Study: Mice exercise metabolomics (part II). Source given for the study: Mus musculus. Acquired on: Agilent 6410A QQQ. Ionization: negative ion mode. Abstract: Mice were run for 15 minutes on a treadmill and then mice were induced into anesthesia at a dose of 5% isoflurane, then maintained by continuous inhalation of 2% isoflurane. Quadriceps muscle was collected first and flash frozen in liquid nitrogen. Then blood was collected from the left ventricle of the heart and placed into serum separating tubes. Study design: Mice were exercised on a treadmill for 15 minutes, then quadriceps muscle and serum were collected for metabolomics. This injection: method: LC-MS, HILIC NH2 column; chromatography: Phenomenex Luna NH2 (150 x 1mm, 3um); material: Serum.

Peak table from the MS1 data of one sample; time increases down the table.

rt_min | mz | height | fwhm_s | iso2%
13.64 | 515.288 | 8.1e2 | 9 | -
13.65 | 330.085 | 1.0e3 | 7 | -
13.67 | 208.941 | 3.9e3 | 6 | -
13.67 | 172.964 | 3.7e3 | 6 | -
13.67 | 283.265 | 2.3e3 | 21 | -
13.67 | 470.257 | 1.2e3 | 50 | -
13.69 | 197.816 | 3.5e3 | 6 | -
13.69 | 234.928 | 1.2e3 | 6 | -
13.72 | 274.062 | 2.1e3 | 6 | -
13.72 | 225.104 | 1.4e3 | 14 | -
13.72 | 489.280 | 1.0e3 | 50 | -
13.74 | 195.819 | 3.0e3 | 6 | -
13.74 | 339.042 | 1.5e3 | 10 | -
13.74 | 119.031 | 8.8e2 | 6 | -
13.75 | 108.904 | 8.9e2 | 11 | -
13.79 | 232.926 | 3.3e3 | 20 | -
13.79 | 982.997 | 2.8e3 | 20 | -
13.79 | 119.035 | 2.3e3 | 136 | -
13.79 | 162.841 | 2.1e3 | 80 | -
13.79 | 1040.039 | 1.8e3 | 4 | -
13.79 | 388.134 | 8.3e2 | 29 | -
13.79 | 1031.979 | 7.9e2 | 32 | -
13.80 | 208.936 | 3.1e3 | 17 | -
13.80 | 286.911 | 2.2e3 | 18 | -
13.80 | 210.931 | 1.7e3 | 20 | -
13.80 | 250.980 | 1.1e3 | 30 | -
13.80 | 263.050 | 9.3e2 | 6 | -
13.80 | 258.922 | 9.1e2 | 32 | -
13.82 | 197.809 | 3.8e3 | 135 | -
13.82 | 134.896 | 2.4e3 | 18 | -
13.82 | 623.351 | 2.0e3 | 9 | -
13.82 | 327.017 | 1.1e3 | 42 | -
13.84 | 331.108 | 1.0e3 | 14 | -
13.85 | 248.047 | 1.9e3 | 8 | -
13.87 | 288.071 | 7.8e2 | 7 | -
13.89 | 274.054 | 2.1e3 | 37 | -
13.89 | 136.894 | 9.8e2 | 38 | -
13.90 | 173.007 | 7.9e2 | 10 | -
13.92 | 115.077 | 9.6e2 | 16 | -
13.92 | 263.053 | 9.2e2 | 16 | -
13.94 | 116.961 | 1.1e3 | 14 | -
13.97 | 225.099 | 1.6e3 | 18 | -
13.99 | 325.020 | 2.2e3 | 50 | -
13.99 | 92.930 | 9.1e2 | 25 | -
14.00 | 160.843 | 2.3e3 | 79 | -
14.04 | 199.806 | 1.8e3 | 46 | -
14.04 | 276.052 | 8.6e2 | 44 | -
14.10 | 218.037 | 8.7e2 | 17 | -
14.12 | 168.044 | 2.6e3 | 18 | -
14.12 | 286.915 | 1.4e3 | 16 | -
14.12 | 96.972 | 8.9e2 | 14 | -
14.12 | 489.279 | 8.0e2 | 35 | -
14.14 | 182.061 | 8.4e2 | 15 | -
14.15 | 171.141 | 1.0e3 | 26 | -
14.17 | 331.108 | 8.2e2 | 13 | -
14.19 | 225.101 | 1.6e3 | 40 | -
14.19 | 327.020 | 8.4e2 | 14 | -
14.19 | 263.050 | 7.8e2 | 12 | -
14.20 | 595.320 | 3.2e3 | 12 | 12
14.20 | 242.082 | 9.0e2 | 15 | -
14.24 | 503.277 | 8.5e2 | 36 | -
14.25 | 419.065 | 9.6e2 | 33 | -
14.27 | 310.797 | 1.1e3 | 13 | -
14.27 | 256.236 | 1.0e3 | 9 | -
14.27 | 188.904 | 8.3e2 | 7 | -
14.29 | 220.887 | 1.8e3 | 9 | -
14.30 | 286.911 | 9.4e2 | 10 | -
14.30 | 172.882 | 7.8e2 | 14 | -
14.32 | 156.915 | 9.1e2 | 11 | -
14.34 | 198.909 | 8.7e2 | 22 | -
14.35 | 285.103 | 8.8e2 | 44 | -
14.35 | 806.990 | 8.1e2 | 83 | -
14.37 | 138.943 | 1.8e3 | 96 | -
14.39 | 188.907 | 9.5e2 | 5 | -
14.39 | 210.927 | 8.8e2 | 11 | -
14.39 | 193.058 | 7.9e2 | 13 | -
14.40 | 286.916 | 9.1e2 | 5 | -
14.47 | 248.049 | 1.0e3 | 8 | -
14.47 | 339.038 | 9.8e2 | 27 | -
14.49 | 156.914 | 9.9e2 | 21 | -
14.49 | 174.881 | 8.5e2 | 13 | -
14.50 | 154.944 | 2.5e3 | 15 | -
14.50 | 176.047 | 1.1e3 | 76 | -
14.50 | 94.983 | 1.0e3 | 75 | -
14.54 | 445.053 | 1.8e3 | 10 | -
14.54 | 228.850 | 1.8e3 | 25 | -
14.55 | 425.076 | 1.3e3 | 11 | -
14.55 | 248.045 | 8.8e2 | 8 | -
14.57 | 387.119 | 2.9e3 | 9 | -
14.57 | 141.019 | 1.1e3 | 27 | -
14.57 | 292.832 | 9.6e2 | 16 | -
14.59 | 255.077 | 1.9e3 | 17 | -
14.59 | 210.926 | 1.1e3 | 13 | -
14.59 | 289.115 | 8.8e2 | 8 | -
14.59 | 296.820 | 8.3e2 | 50 | -
14.62 | 261.057 | 1.2e3 | 12 | -
14.64 | 196.928 | 1.3e3 | 47 | -
14.64 | 386.726 | 9.4e2 | 33 | -
14.64 | 358.800 | 8.2e2 | 16 | -
14.65 | 156.916 | 1.4e3 | 16 | -
14.67 | 188.905 | 1.6e3 | 97 | -
14.69 | 198.909 | 8.9e2 | 11 | -
14.70 | 283.266 | 2.2e3 | 128 | -
14.70 | 312.793 | 2.0e3 | 49 | -
14.70 | 213.945 | 1.0e3 | 9 | -
14.70 | 263.047 | 8.1e2 | 8 | -
14.70 | 78.960 | 7.9e2 | 10 | -
14.72 | 302.782 | 1.2e3 | 35 | -
14.72 | 172.884 | 1.1e3 | 36 | -
14.72 | 192.959 | 9.2e2 | 29 | -
14.74 | 238.861 | 1.9e3 | 48 | -
14.74 | 114.982 | 1.2e3 | 57 | -
14.75 | 124.009 | 1.1e3 | 51 | -
14.75 | 270.854 | 9.3e2 | 29 | -
14.77 | 108.904 | 2.0e3 | 82 | -
14.77 | 230.847 | 1.5e3 | 57 | -
14.79 | 114.928 | 1.1e3 | 77 | -
14.80 | 304.778 | 1.6e3 | 58 | -
14.80 | 366.760 | 1.0e3 | 25 | -
14.82 | 239.037 | 1.6e3 | 7 | -
14.82 | 292.829 | 1.5e3 | 45 | -
14.82 | 134.931 | 1.2e3 | 19 | -
14.82 | 384.733 | 1.1e3 | 24 | -
14.84 | 220.889 | 2.3e3 | 59 | -
14.84 | 112.898 | 1.5e3 | 66 | -
14.84 | 246.817 | 1.2e3 | 56 | -
14.84 | 306.776 | 8.9e2 | 22 | -
14.85 | 110.901 | 2.2e3 | 70 | -
14.85 | 60.995 | 2.2e3 | 62 | -
14.85 | 156.915 | 1.2e3 | 27 | -
14.85 | 248.814 | 1.0e3 | 31 | -
14.85 | 193.053 | 9.5e2 | 9 | -
14.85 | 276.992 | 9.1e2 | 8 | -
14.85 | 322.746 | 9.0e2 | 48 | -
14.87 | 302.784 | 1.3e3 | 6 | -
14.87 | 386.724 | 1.2e3 | 12 | -
14.87 | 489.281 | 8.3e2 | 8 | -
14.89 | 228.849 | 1.7e3 | 24 | -
14.89 | 210.922 | 1.0e3 | 10 | -
14.90 | 249.034 | 2.5e3 | 8 | -
14.90 | 143.109 | 1.2e3 | 134 | -
14.90 | 384.728 | 1.1e3 | 27 | -
14.90 | 90.938 | 8.9e2 | 47 | -
14.90 | 320.752 | 8.2e2 | 29 | -
14.92 | 116.963 | 2.0e3 | 111 | -
14.92 | 225.101 | 1.3e3 | 32 | -
14.92 | 366.765 | 1.0e3 | 8 | -
14.92 | 374.774 | 9.6e2 | 14 | -
14.94 | 310.795 | 2.7e3 | 58 | -
14.94 | 162.839 | 1.4e3 | 8 | -
14.94 | 302.782 | 1.3e3 | 24 | -
14.94 | 198.911 | 1.0e3 | 9 | -
14.95 | 208.076 | 9.4e2 | 10 | -
14.95 | 489.276 | 9.2e2 | 7 | -
14.97 | 294.822 | 1.8e3 | 58 | -
14.97 | 368.757 | 1.4e3 | 46 | -
14.99 | 132.940 | 2.7e3 | 100 | -
14.99 | 72.971 | 1.5e3 | 86 | -
14.99 | 384.732 | 1.0e3 | 8 | -
15.00 | 172.884 | 1.1e3 | 25 | -
15.02 | 136.935 | 9.7e2 | 28 | -
15.04 | 228.851 | 1.7e3 | 27 | -
15.04 | 92.932 | 1.0e3 | 37 | -
15.04 | 366.760 | 8.7e2 | 12 | -
15.05 | 172.960 | 3.9e3 | 45 | -
15.05 | 248.977 | 3.2e3 | 5 | -
15.07 | 156.992 | 2.4e3 | 81 | -
15.07 | 386.728 | 1.0e3 | 15 | -
15.07 | 210.923 | 9.6e2 | 11 | -
15.12 | 195.812 | 2.1e3 | 28 | -
15.17 | 134.928 | 1.1e3 | 18 | -
15.19 | 380.010 | 1.8e3 | 15 | -
15.19 | 254.069 | 1.5e3 | 4 | -
15.19 | 260.089 | 9.8e2 | 14 | -
15.19 | 382.995 | 8.2e2 | 16 | -
15.20 | 157.125 | 1.7e3 | 135 | -
15.20 | 546.209 | 1.7e3 | 8 | -
15.20 | 256.239 | 1.2e3 | 22 | -
15.20 | 1093.420 | 1.2e3 | 8 | 34
15.20 | 565.831 | 7.9e2 | 15 | -
15.22 | 491.897 | 2.7e3 | 13 | -
15.22 | 493.893 | 2.5e3 | 16 | -
15.22 | 143.048 | 2.4e3 | 15 | -
15.22 | 455.921 | 1.9e3 | 16 | -
15.22 | 495.884 | 1.3e3 | 12 | -
15.22 | 228.103 | 1.3e3 | 13 | -
15.22 | 475.922 | 1.1e3 | 12 | -
15.22 | 531.846 | 1.0e3 | 10 | -
15.22 | 503.273 | 1.0e3 | 56 | -
15.22 | 366.018 | 1.0e3 | 17 | -
15.22 | 569.817 | 8.7e2 | 15 | -
15.22 | 160.008 | 8.4e2 | 15 | -
15.24 | 727.028 | 1.9e3 | 11 | -
15.24 | 403.984 | 1.4e3 | 11 | -
15.24 | 457.913 | 1.3e3 | 14 | -
15.24 | 489.277 | 1.2e3 | 37 | -
15.24 | 567.824 | 1.2e3 | 12 | -
15.24 | 477.916 | 1.2e3 | 19 | -
15.24 | 439.946 | 8.3e2 | 13 | -
15.24 | 501.266 | 8.1e2 | 14 | -
